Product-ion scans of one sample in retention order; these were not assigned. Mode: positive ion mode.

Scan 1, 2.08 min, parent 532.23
{"peak_mz": [251.118, 250.116, 249.112, 231.102, 221.117, 219.102, 204.078, 189.091, 188.079, 187.076, 167.071, 161.096, 159.081, 131.086],
 "rel_int": [2, 27, 100, 4, 2, 5, 4, 5, 3, 13, 8, 2, 9, 3]}

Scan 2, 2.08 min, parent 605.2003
{"peak_mz": [249.113, 181.087],
 "rel_int": [61, 100]}

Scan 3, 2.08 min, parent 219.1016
{"peak_mz": [219.102, 201.091, 189.091, 187.075, 175.075, 174.068, 169.065, 159.081, 158.073, 157.065, 141.070, 131.086, 129.070, 107.049],
 "rel_int": [57, 39, 100, 26, 17, 48, 14, 59, 14, 26, 26, 47, 24, 19]}

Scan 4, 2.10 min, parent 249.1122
{"peak_mz": [249.112, 231.101, 216.078, 204.078, 199.075, 189.091, 187.075, 171.080, 161.096, 159.080, 157.065, 131.086, 129.070, 63.931],
 "rel_int": [100, 22, 14, 31, 10, 29, 55, 18, 23, 68, 15, 30, 20, 14]}

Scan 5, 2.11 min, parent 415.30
{"peak_mz": [342.246, 341.241, 245.186, 229.163, 228.159, 227.175, 209.165, 169.133, 132.102, 115.095, 115.076, 114.092, 113.108, 96.081],
 "rel_int": [2, 5, 7, 6, 24, 6, 3, 2, 4, 11, 2, 100, 3, 4]}

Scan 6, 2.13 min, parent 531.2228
{"peak_mz": [250.116, 249.112, 231.102, 221.117, 219.101, 205.086, 204.078, 189.091, 187.075, 167.070, 159.080, 131.085, 114.091, 111.045],
 "rel_int": [10, 100, 6, 3, 7, 3, 4, 6, 12, 9, 7, 3, 3, 5]}

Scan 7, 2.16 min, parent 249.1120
{"peak_mz": [249.112, 231.101, 216.078, 204.078, 199.075, 189.091, 187.075, 171.080, 161.096, 159.080, 157.065, 143.085, 131.085, 129.070],
 "rel_int": [100, 25, 12, 37, 12, 30, 54, 21, 23, 79, 18, 12, 36, 19]}

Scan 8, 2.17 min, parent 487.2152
{"peak_mz": [487.215, 355.172, 336.097, 335.094, 275.073],
 "rel_int": [100, 6, 2, 24, 2]}

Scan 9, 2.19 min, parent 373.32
{"peak_mz": [294.954, 281.223, 253.086, 244.201, 227.176, 225.886, 167.070, 163.076, 161.060, 153.018, 137.059, 114.092, 98.008, 79.022],
 "rel_int": [100, 7, 8, 6, 7, 23, 8, 7, 7, 10, 7, 69, 5, 8]}

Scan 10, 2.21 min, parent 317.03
{"peak_mz": [317.029, 302.042, 302.005, 286.006, 285.003, 257.008, 154.022, 153.018, 114.091],
 "rel_int": [72, 6, 19, 11, 100, 16, 15, 15, 11]}

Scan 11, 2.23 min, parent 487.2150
{"peak_mz": [487.215, 356.174, 355.172, 335.095, 275.073, 229.819, 167.070, 114.092, 96.081],
 "rel_int": [100, 1, 11, 20, 1, 1, 1, 3, 1]}

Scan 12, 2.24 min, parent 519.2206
{"peak_mz": [519.220, 445.179, 444.175, 429.152, 356.123, 190.059, 189.052, 137.060, 114.092, 111.042],
 "rel_int": [24, 7, 43, 13, 4, 15, 100, 3, 3, 3]}

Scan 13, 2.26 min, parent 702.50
{"peak_mz": [702.496, 701.493],
 "rel_int": [81, 100]}

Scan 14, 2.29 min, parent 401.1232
{"peak_mz": [401.122, 250.116, 249.112, 231.101, 221.117, 204.078, 189.091, 187.075, 161.096, 159.080, 157.065, 153.018, 131.086, 114.092],
 "rel_int": [3, 8, 100, 8, 5, 5, 10, 17, 3, 12, 3, 31, 4, 5]}

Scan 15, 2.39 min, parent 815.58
{"peak_mz": [815.581, 581.140, 330.311, 158.045, 110.061],
 "rel_int": [100, 1, 1, 1, 1]}

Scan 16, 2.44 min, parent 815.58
{"peak_mz": [815.580, 805.009, 581.294, 546.991, 527.793, 406.265, 92.068, 64.077, 64.074],
 "rel_int": [100, 1, 1, 1, 1, 1, 1, 2, 9]}

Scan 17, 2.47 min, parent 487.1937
{"peak_mz": [487.193, 457.183, 413.152, 412.149, 411.140, 397.125, 394.139, 383.144, 382.139, 381.129, 379.115, 363.120, 114.092, 63.978],
 "rel_int": [34, 4, 15, 100, 5, 22, 25, 7, 21, 6, 6, 7, 6, 14]}

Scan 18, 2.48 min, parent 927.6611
{"peak_mz": [927.662, 64.532],
 "rel_int": [100, 1]}

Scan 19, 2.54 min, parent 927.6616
{"peak_mz": [927.660, 64.347],
 "rel_int": [100, 4]}

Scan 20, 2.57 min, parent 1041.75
{"peak_mz": [1041.748, 1040.745],
 "rel_int": [100, 81]}

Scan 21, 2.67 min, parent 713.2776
{"peak_mz": [713.275, 426.160, 425.156, 412.148, 397.125, 394.137, 382.137, 307.115, 293.099, 249.073, 205.047, 189.052, 114.091, 64.093],
 "rel_int": [7, 3, 37, 13, 2, 2, 5, 27, 31, 5, 100, 5, 2, 15]}

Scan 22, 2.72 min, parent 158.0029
{"peak_mz": [153.956, 146.961, 135.945, 128.951, 125.003, 117.960, 115.964, 107.951, 106.992, 97.008, 90.948, 88.969, 78.998, 55.935],
 "rel_int": [7, 11, 20, 39, 100, 5, 8, 6, 96, 31, 7, 5, 18, 31]}

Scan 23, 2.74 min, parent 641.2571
{"peak_mz": [641.257, 445.180, 444.175, 443.166, 429.152, 356.123, 205.047, 190.059, 189.052, 114.091],
 "rel_int": [8, 6, 33, 2, 12, 3, 11, 14, 100, 2]}

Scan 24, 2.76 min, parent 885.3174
{"peak_mz": [297.060, 207.100, 193.086, 189.090, 181.085, 171.028, 168.073, 167.070, 161.059, 153.018, 137.059, 127.039, 97.029, 81.034],
 "rel_int": [3, 2, 10, 7, 8, 3, 6, 100, 4, 45, 5, 3, 3, 3]}

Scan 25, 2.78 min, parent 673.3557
{"peak_mz": [673.355, 655.355, 615.315, 595.325, 584.328, 583.323, 525.319, 506.250, 505.240, 153.018, 114.091],
 "rel_int": [100, 1, 1, 2, 2, 10, 1, 1, 6, 2, 4]}

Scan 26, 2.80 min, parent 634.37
{"peak_mz": [261.112, 243.101, 235.096, 219.102, 191.070, 175.075, 173.132, 171.117, 163.075, 149.096, 149.060, 137.060, 135.081, 109.065],
 "rel_int": [48, 69, 46, 47, 54, 51, 49, 57, 100, 53, 58, 48, 65, 58]}

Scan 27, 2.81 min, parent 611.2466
{"peak_mz": [611.243, 415.167, 414.164, 413.152, 412.148, 399.141, 230.091, 228.158, 205.047, 190.060, 189.052, 159.042, 114.092, 111.042],
 "rel_int": [16, 7, 57, 16, 7, 15, 3, 8, 6, 22, 100, 71, 24, 10]}

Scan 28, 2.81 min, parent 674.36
{"peak_mz": [674.359, 584.328, 583.324, 525.315, 506.245, 505.240, 505.171, 307.975, 228.160, 209.166, 153.018, 114.091, 64.096, 64.093],
 "rel_int": [100, 10, 16, 1, 5, 14, 1, 1, 4, 3, 4, 11, 10, 2]}

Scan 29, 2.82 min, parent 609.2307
{"peak_mz": [609.229, 413.153, 412.149, 411.141, 397.125, 395.142, 394.138, 383.145, 382.139, 381.129, 379.115, 367.115, 363.121, 114.092],
 "rel_int": [16, 14, 100, 7, 29, 6, 29, 8, 25, 7, 13, 4, 8, 9]}

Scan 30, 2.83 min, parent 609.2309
{"peak_mz": [609.230, 413.152, 412.149, 411.141, 398.128, 397.125, 395.142, 394.138, 383.144, 382.138, 379.116, 367.115, 363.119, 114.091],
 "rel_int": [14, 36, 100, 6, 9, 30, 10, 29, 14, 20, 9, 6, 7, 12]}

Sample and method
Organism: Euphorbiaceae
Mass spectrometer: Q-Exactive Plus
Preparation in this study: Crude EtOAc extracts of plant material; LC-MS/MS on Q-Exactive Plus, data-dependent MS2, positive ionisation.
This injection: material: plant crude extract; setting: New Caledonia; method: Q-Exactive Plus, ddMS2, positive mode; extract: ethyl acetate
Data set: New Caledonian Euphorbiaceae part2
MassIVE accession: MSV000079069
